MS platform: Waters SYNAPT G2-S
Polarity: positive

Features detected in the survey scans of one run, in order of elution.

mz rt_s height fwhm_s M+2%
429.208 399 2.7e3 24 -
553.260 399 2.4e3 41 -
109.102 399 2.3e3 75 -
249.185 399 2.0e3 72 -
261.185 399 1.9e3 79 -
316.158 399 1.6e3 26 -
497.272 399 1.3e3 37 -
229.195 399 1.3e3 67 -
361.162 399 9.9e2 41 -
307.190 403 3.7e3 63 -
309.167 403 3.6e3 58 -
147.117 403 3.6e3 72 -
271.170 403 3.5e3 17 -
409.219 403 3.3e3 46 -
193.122 403 2.9e3 29 -
321.168 403 2.9e3 58 -
291.158 403 2.1e3 67 -
407.204 403 1.7e3 36 -
329.175 403 1.6e3 38 -
333.169 403 1.4e3 29 -
303.195 403 1.3e3 41 -
453.246 403 1.3e3 45 -
243.175 403 1.1e3 29 -
217.032 407 3.6e3 34 -
217.159 407 3.6e3 63 -
467.224 407 3.3e3 53 -
451.228 407 3.2e3 16 -
281.227 407 3.0e3 42 -
175.112 407 2.8e3 50 -
363.178 407 2.7e3 58 -
527.281 407 2.7e3 24 -
352.213 407 2.7e3 21 -
521.199 407 2.7e3 17 -
351.179 407 2.5e3 53 -
379.245 407 2.5e3 24 -
275.200 407 2.4e3 62 -
375.214 407 2.3e3 38 -
421.220 407 2.0e3 45 -
347.184 407 2.0e3 75 -
325.199 407 1.7e3 41 -
521.271 407 1.7e3 46 -
247.132 407 1.6e3 25 -
213.147 407 1.6e3 29 -
379.210 407 1.6e3 36 -
417.225 407 1.5e3 50 -
305.171 407 1.3e3 46 -
263.200 407 1.1e3 36 -
311.202 407 1.1e3 32 -
409.257 407 9.8e2 45 -
339.268 411 3.4e3 37 -
419.240 411 3.4e3 25 -
509.235 411 2.7e3 70 -
537.266 411 2.4e3 32 -
337.199 411 2.3e3 29 -
539.281 411 2.3e3 50 -
191.144 411 2.1e3 63 -
243.211 411 1.9e3 75 -
367.209 411 1.9e3 87 -
215.180 411 1.8e3 70 -
476.230 411 1.8e3 17 -
257.190 411 1.4e3 29 -
137.133 411 1.3e3 38 -
435.236 411 1.1e3 50 -
283.242 416 2.7e3 17 -
395.240 416 2.4e3 91 -
535.250 416 2.4e3 66 -
607.279 416 1.3e3 37 -
349.236 416 1.2e3 42 -
279.194 416 1.1e3 46 -
231.211 416 9.7e2 41 -
265.179 419 3.7e3 55 -
330.206 419 3.5e3 17 -
533.235 419 2.2e3 58 -
233.190 419 1.8e3 24 -
293.210 419 1.1e3 61 -
259.206 419 7.4e2 37 -
479.225 424 3.6e3 34 -
217.122 424 3.3e3 79 -
251.164 424 2.8e3 29 -
515.298 424 2.4e3 42 -
523.287 424 2.3e3 54 -
493.240 424 1.7e3 70 -
467.260 424 1.5e3 37 -
525.302 424 1.4e3 37 -
269.227 424 1.1e3 41 -
291.231 424 1.1e3 45 -
414.268 424 6.6e2 65 -
469.240 427 2.6e3 37 -
275.125 427 2.5e3 37 -
533.312 427 2.4e3 34 -
481.240 427 2.2e3 41 -
483.255 427 2.1e3 33 -
457.240 427 1.8e3 25 -
287.161 427 1.4e3 25 -
477.245 427 1.3e3 44 -
441.245 427 1.2e3 29 -
217.196 427 1.1e3 24 -
321.242 427 1.1e3 36 -
455.262 432 2.9e3 25 -
337.236 432 2.6e3 24 -
